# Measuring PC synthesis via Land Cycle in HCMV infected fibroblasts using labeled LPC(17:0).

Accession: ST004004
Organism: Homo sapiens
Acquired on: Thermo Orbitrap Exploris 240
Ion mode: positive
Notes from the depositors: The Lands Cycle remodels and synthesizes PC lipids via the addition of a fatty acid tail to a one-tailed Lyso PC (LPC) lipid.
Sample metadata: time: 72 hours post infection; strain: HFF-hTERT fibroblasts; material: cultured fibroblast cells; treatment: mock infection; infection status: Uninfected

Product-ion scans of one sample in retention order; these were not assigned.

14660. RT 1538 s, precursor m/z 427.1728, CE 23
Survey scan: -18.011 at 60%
427.1736, 100
145.1866, 24
235.8107, 20
198.8243, 19

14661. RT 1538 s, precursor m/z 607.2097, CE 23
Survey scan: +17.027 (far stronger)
401.1758, 100
356.7493, 92
287.1438, 90
254.9000, 90
239.0950, 86
228.2494, 76

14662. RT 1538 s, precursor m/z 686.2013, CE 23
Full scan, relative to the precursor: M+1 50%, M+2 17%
80.9477, 100
100.8613, 80
103.8595, 76
272.8140, 75
265.0181, 75
116.8912, 68

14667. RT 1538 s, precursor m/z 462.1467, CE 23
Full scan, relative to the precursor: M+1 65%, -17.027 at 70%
236.9886, 100
85.9555, 99
211.8863, 95
97.8549, 88
143.1434, 86
65.0258, 85

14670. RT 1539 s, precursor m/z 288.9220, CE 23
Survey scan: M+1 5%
220.9344, 100
90.9767, 63
169.3664, 21
209.4818, 19
103.2470, 19

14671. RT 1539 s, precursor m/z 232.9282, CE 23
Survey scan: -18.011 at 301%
131.1758, 100
88.9782, 99
111.1161, 95
113.8583, 84
228.9325, 82
118.0782, 77
158.2029, 71

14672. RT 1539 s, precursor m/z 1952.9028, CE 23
202.0889, 100
822.7878, 71
957.1815, 67
1429.9253, 66
282.3528, 65
179.4177, 63
1485.9901, 61
428.0774, 58
474.2745, 53
295.3813, 50

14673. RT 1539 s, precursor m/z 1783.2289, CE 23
539.5160, 100
177.3264, 89
195.0554, 89
376.6037, 84
809.4053, 82
174.4530, 82
265.8542, 82
274.1521, 81
481.9904, 79
332.5894, 79

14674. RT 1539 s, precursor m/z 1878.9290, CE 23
817.5920, 100
845.8983, 94
169.1879, 83
393.0082, 80
226.7156, 79
158.1563, 78
173.6573, 76
316.2952, 75

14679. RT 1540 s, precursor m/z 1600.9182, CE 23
207.8334, 100
813.5809, 99
335.0797, 98
438.2215, 92
300.9001, 92
420.9081, 91
633.0312, 89
163.0630, 89
583.1165, 88
590.2570, 87
201.9825, 85
399.9659, 80

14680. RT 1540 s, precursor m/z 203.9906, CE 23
203.9905, 100
98.8805, 15
71.9656, 14

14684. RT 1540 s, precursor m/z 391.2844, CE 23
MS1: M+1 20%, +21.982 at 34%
96.6610, 100
284.3330, 84
59.1876, 71
52.6061, 68
102.1023, 67
109.6282, 67
52.5489, 63
114.9668, 58
